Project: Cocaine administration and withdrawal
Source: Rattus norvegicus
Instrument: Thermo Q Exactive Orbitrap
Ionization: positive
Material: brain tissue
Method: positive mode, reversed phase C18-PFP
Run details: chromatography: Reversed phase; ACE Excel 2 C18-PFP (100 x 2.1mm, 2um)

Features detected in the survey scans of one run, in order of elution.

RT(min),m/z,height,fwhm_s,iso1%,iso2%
3.73,166.3,1.8e5,3,-,-
3.73,183.0,1.7e5,3,-,-
3.73,415.7,1.4e5,2,-,-
3.74,149.3,4.8e5,3,-,-
3.74,298.1,1.9e5,2,-,-
3.75,916.5,3.0e5,2,14,-
3.75,378.0,1.4e5,2,37,17
3.77,180.1,7.9e5,3,-,-
3.77,163.2,2.5e5,3,-,-
3.77,881.8,1.4e5,3,-,-
3.79,848.8,2.6e5,2,14,-
3.79,445.3,2.5e5,2,6,-
3.79,883.4,2.2e5,2,48,13
3.79,896.8,1.5e5,2,76,-
3.80,899.3,1.5e5,3,72,-
3.81,95.5,1.3e5,8,-,-
3.82,171.2,2.2e6,3,11,-
3.82,243.1,4.5e5,2,17,-
3.83,341.0,1.7e5,2,22,10
3.83,467.4,3.0e5,2,-,-
3.88,603.9,6.2e5,2,55,20
3.88,320.0,4.4e5,2,31,8
3.88,302.2,4.3e5,2,34,10
3.88,489.4,2.2e5,2,15,-
3.88,625.9,1.4e5,2,62,-
3.89,318.9,1.0e6,2,-,-
3.89,603.0,6.6e5,2,-,-
3.89,301.2,5.8e5,2,-,-
3.89,602.1,2.5e5,2,-,-
3.89,300.3,1.9e5,2,-,-
3.89,324.3,1.3e5,3,-,-
3.90,96.8,2.4e6,159,-,-
3.90,318.1,2.6e5,2,-,-
3.90,196.0,3.2e5,4,-,-
3.93,511.5,3.1e5,2,19,-
3.96,96.0,2.9e5,9,-,-
3.96,212.0,2.2e5,2,-,-
3.96,292.9,1.4e5,2,-,-
3.97,533.5,2.8e5,2,-,-
4.01,555.4,2.4e5,2,52,-
4.01,366.3,1.1e6,2,24,4
4.02,102.2,3.7e5,112,-,-
4.04,577.4,1.9e5,2,17,-
4.08,599.5,2.2e5,2,19,-
4.11,621.5,1.7e5,2,-,-
4.12,139.2,3.0e5,3,10,-
4.13,212.0,5.9e5,2,23,6
4.13,846.3,2.7e5,2,25,29
4.13,841.0,2.5e5,3,-,-
4.13,195.1,2.2e5,3,-,-
4.13,914.4,1.5e5,2,43,-
4.13,908.7,7.9e5,2,-,-
4.13,913.8,2.0e5,3,-,-
4.13,916.1,1.5e5,2,-,-
4.13,211.4,1.4e5,2,-,-
4.14,989.2,1.6e5,2,-,-
4.14,873.6,1.5e5,3,-,-
4.15,879.5,2.0e5,2,29,-
4.15,874.3,1.4e5,2,21,-
4.17,426.4,1.8e5,3,32,10
4.17,449.7,1.6e5,2,21,-
4.19,806.0,2.1e5,2,23,8
4.19,811.6,1.8e5,3,31,-
4.19,464.5,1.6e5,1,21,-
4.21,864.7,1.4e5,3,-,-
4.22,938.0,3.9e5,2,29,-
4.22,870.0,2.8e5,2,73,-
4.22,865.1,2.6e5,3,-,-
4.22,939.8,1.5e5,4,-,-
4.23,933.2,7.3e5,3,-,-
4.23,95.9,4.2e5,3,-,-
4.23,479.2,1.9e5,2,-,-
4.23,940.2,1.7e5,3,-,-
4.23,932.3,4.4e5,4,-,-
4.23,937.4,1.7e5,3,-,-
4.25,493.8,2.3e5,1,-,-
4.27,508.5,2.8e5,2,-,-
4.28,917.0,1.8e5,3,22,-
4.29,523.2,2.6e5,2,27,-
4.31,181.1,4.1e5,3,-,-
4.31,537.9,2.7e5,2,6,-
4.31,198.1,2.3e5,2,-,-
4.33,552.5,2.5e5,2,-,-
4.35,567.3,2.4e5,2,-,-
4.38,582.0,2.1e5,1,-,-
4.39,596.7,2.2e5,2,-,-
4.41,611.3,1.8e5,1,13,-
4.43,626.0,1.6e5,2,-,-
4.46,96.0,3.3e5,4,-,-
4.48,865.8,1.7e5,2,32,8
4.49,871.0,1.5e5,2,51,-
4.51,242.0,2.1e6,2,15,6
4.51,225.2,9.6e5,2,-,-
4.51,465.4,1.9e5,2,-,-
4.51,256.0,1.5e5,3,-,-
4.52,227.1,3.4e5,2,16,-
4.53,226.1,1.0e6,2,-,-
4.53,209.2,3.7e5,2,-,-
4.53,199.2,3.0e5,3,-,-
4.57,192.2,1.3e5,2,-,-
4.73,256.0,6.6e5,3,15,7
4.73,239.2,2.7e5,2,16,11
4.75,158.2,6.5e5,2,12,-
4.77,396.0,2.7e5,2,20,6
4.80,279.1,2.8e5,3,22,-
4.83,930.7,2.0e5,4,-,-
4.84,980.1,1.6e5,2,-,-
4.84,988.7,1.5e5,3,-,-
4.87,95.4,1.5e5,4,-,-
4.88,225.2,6.1e5,2,17,-
4.92,95.7,2.1e5,10,-,-
4.93,374.9,1.9e5,2,-,-
4.97,209.2,7.4e5,2,13,4
4.99,468.1,5.2e5,2,29,-
4.99,473.4,1.7e5,2,18,-
5.04,300.0,1.6e5,3,-,-
5.05,195.1,1.5e5,2,-,-
5.07,335.2,1.6e5,2,30,-
5.07,330.1,3.5e5,2,21,-
5.07,234.0,1.5e5,2,-,-
5.08,306.2,7.8e6,2,18,3
5.08,289.0,1.7e6,2,17,2
5.08,311.3,7.5e5,2,21,5
5.08,334.0,1.7e5,2,-,-
5.09,145.1,1.5e5,8,-,-
5.09,284.1,1.4e5,2,-,-
5.11,540.1,4.0e5,1,25,7
5.11,96.0,2.4e5,9,-,-
5.12,341.9,4.2e5,2,21,-
5.12,325.1,1.8e5,2,-,-
5.12,164.9,1.4e5,19,-,-
5.13,277.8,1.8e5,3,-,-
5.14,246.1,1.6e5,2,27,-
5.15,260.0,2.5e5,2,17,-
5.17,324.4,1.6e6,2,25,4
5.17,346.3,1.8e5,2,-,-
5.17,198.9,2.0e5,26,-,-
5.19,332.1,5.6e5,2,23,-
5.19,337.3,3.6e5,2,19,-
5.24,283.9,1.9e5,2,23,-
5.25,329.9,3.1e5,2,31,-
5.25,289.1,1.9e5,2,-,-
5.26,378.2,1.3e7,2,21,3
5.26,361.0,4.8e6,2,20,3
5.26,383.4,1.9e6,2,23,5
5.26,313.0,1.5e5,3,-,-
5.27,279.1,4.3e5,3,18,-
5.27,334.0,4.1e5,2,29,-
5.27,339.3,2.0e5,2,-,-
5.27,272.1,1.5e5,2,-,-
5.27,301.2,1.3e5,3,-,-
5.34,290.1,1.7e5,3,28,-
5.34,206.2,1.5e5,2,-,-
5.36,87.1,4.8e5,32,7,-
5.39,450.2,1.7e7,2,26,5
5.39,433.1,6.9e6,2,24,4
5.39,455.4,4.7e6,2,27,5
5.39,492.1,2.2e5,2,42,-
5.39,236.4,1.6e5,2,-,-
5.46,502.3,1.3e5,2,42,-
5.47,394.2,4.2e5,2,26,-
5.47,399.4,1.7e5,2,24,-
5.49,522.3,1.7e7,2,25,5
5.49,505.2,4.2e6,2,27,5
5.49,527.5,3.9e6,2,31,6
5.49,564.2,2.0e5,2,41,29
5.49,281.3,1.8e5,2,-,-
5.49,264.5,1.5e5,1,-,-
5.49,280.3,1.5e5,2,-,-
5.49,272.5,1.4e5,2,18,-
5.49,605.7,1.4e5,2,49,-
5.50,370.2,3.5e5,2,27,-
5.50,375.4,1.5e5,2,-,-
5.54,346.2,2.4e5,2,25,16
5.56,396.2,7.3e5,2,25,5
5.56,401.4,2.8e5,2,30,-
5.58,594.3,1.2e7,2,31,7
5.58,599.6,3.1e6,2,34,8
5.58,577.2,1.8e6,2,36,7
5.58,576.6,3.3e5,2,-,-
5.58,480.3,2.6e5,2,29,11
5.58,320.2,2.1e5,2,24,-
5.58,325.3,1.7e5,2,-,-
5.58,636.2,1.4e5,2,45,-
5.58,502.4,1.4e5,2,23,-
5.58,372.2,5.0e5,2,27,-
5.58,377.4,1.8e5,2,-,-
5.67,666.4,5.2e6,2,39,10
5.67,671.6,2.1e6,2,36,9
5.67,649.2,6.1e5,2,38,13
5.67,648.6,1.3e5,3,-,-
5.68,348.1,2.8e5,2,30,-
5.68,322.1,2.5e5,2,26,-
5.68,327.3,1.5e5,2,32,-
5.72,374.1,1.5e6,2,20,5
5.72,379.4,4.8e5,2,22,-
5.72,734.5,3.3e5,2,-,-
5.72,735.2,3.0e5,3,34,12
5.72,357.2,1.4e5,2,30,-
5.73,348.2,1.7e5,2,-,-
5.76,738.4,1.6e6,2,40,11
5.76,378.3,4.6e5,2,-,-
5.76,743.7,2.9e5,2,48,15
5.76,380.7,1.6e5,2,-,-
5.76,721.2,1.5e5,2,38,-
5.79,300.2,1.5e5,2,26,-
5.82,186.1,1.4e5,19,-,-
5.84,822.4,2.6e5,23,63,23
5.84,161.0,1.8e5,35,-,-
5.86,414.4,2.2e5,2,10,-
5.86,810.4,1.9e5,3,59,18
5.89,391.0,2.6e5,2,25,-
5.89,413.4,1.9e5,2,-,-
5.90,96.8,3.9e5,6,-,-
5.90,738.9,4.0e5,2,29,-
5.90,381.4,2.7e5,3,30,-
5.90,388.1,2.7e5,2,21,-
5.91,376.1,8.1e5,2,21,-
5.91,738.5,1.9e5,4,-,-
5.91,375.6,1.3e5,3,-,-
5.97,411.2,7.9e5,4,-,-
5.97,417.4,5.5e5,2,27,6
5.98,811.0,6.1e6,3,46,12
5.98,454.0,2.6e5,4,34,11
5.98,412.9,1.5e5,4,-,-
5.98,394.6,1.4e6,4,-,-
5.98,810.1,9.8e5,2,-,-
5.98,619.6,3.8e5,3,-,-
5.98,409.4,1.5e5,4,-,-
5.98,265.0,1.3e5,2,-,-
5.99,395.2,9.7e6,2,26,4
5.99,807.1,4.2e6,3,-,-
5.99,620.5,6.9e5,2,48,-
5.99,808.6,5.5e5,3,-,-
5.99,809.3,2.1e5,3,-,-
5.99,603.5,1.6e5,2,-,-
5.99,814.9,1.6e5,3,-,-
6.00,805.3,1.8e7,2,-,-
6.00,623.5,2.8e6,2,-,-
6.00,624.5,2.7e6,2,46,11
6.00,411.9,8.1e5,3,-,-
6.00,818.9,4.9e5,2,70,-
6.00,818.0,2.8e5,2,-,-
6.00,896.9,2.4e5,2,67,-
6.00,619.1,2.3e5,2,-,-
6.00,622.4,2.2e5,2,-,-
6.00,409.9,1.7e5,3,-,-
6.00,900.9,1.6e5,2,47,27
6.00,817.1,1.5e5,3,-,-
6.00,687.5,1.4e5,3,-,-
6.00,503.2,4.3e5,2,33,-
6.00,505.3,2.9e5,2,44,-
6.00,426.3,2.8e5,2,43,-
6.00,899.0,2.0e5,2,49,-
6.00,507.3,2.0e5,2,38,-
6.00,428.2,1.7e5,2,-,-
6.00,688.4,1.6e5,2,56,-
6.00,692.2,1.6e5,3,37,-
6.00,495.7,1.4e5,2,-,-
6.03,204.7,1.4e6,4,10,-
6.03,328.7,6.8e5,3,37,-
6.03,326.7,5.8e5,3,-,-
6.03,330.7,5.6e5,3,25,-
6.03,177.0,4.5e5,3,-,-
6.03,208.7,4.2e5,4,10,-
6.03,332.7,2.6e5,3,26,-
6.03,268.7,1.5e5,16,-,-
6.04,173.0,1.2e6,3,-,-
6.04,206.7,8.3e5,4,-,-
6.04,174.9,7.1e5,3,-,-
6.04,161.0,3.3e5,2,-,-
6.04,282.6,2.7e5,15,-,-
6.04,207.8,2.3e5,2,-,-
6.04,256.8,2.2e5,2,12,19
6.04,288.6,2.2e5,2,-,-
6.04,176.1,1.6e5,4,-,-
6.04,328.1,1.5e5,3,-,-
6.10,198.9,2.7e5,19,-,-
6.13,822.4,2.8e5,14,63,20
6.13,608.3,1.5e5,14,47,-
6.14,848.4,2.8e5,13,56,23
6.24,186.9,2.8e5,8,-,-
6.26,180.3,2.3e5,21,-,-
6.26,212.6,2.1e5,5,-,-
6.26,153.1,1.8e5,5,-,-
6.27,181.0,5.2e5,8,-,-
6.27,139.1,2.9e5,5,-,-
6.27,204.7,3.4e5,2,-,-
6.27,165.0,2.9e5,9,-,-
6.28,198.0,1.4e5,11,-,-
6.29,182.0,3.5e5,5,20,-
6.29,125.1,2.1e5,6,11,-
6.31,195.2,2.9e5,15,-,-
6.31,164.2,1.4e5,13,-,-
6.32,195.8,1.8e6,8,18,-
6.33,96.9,1.2e6,16,-,-
6.34,194.0,1.4e5,10,-,-
6.43,95.8,1.3e5,5,-,-
6.44,96.1,1.7e5,4,-,-
6.52,209.8,1.7e5,31,-,-
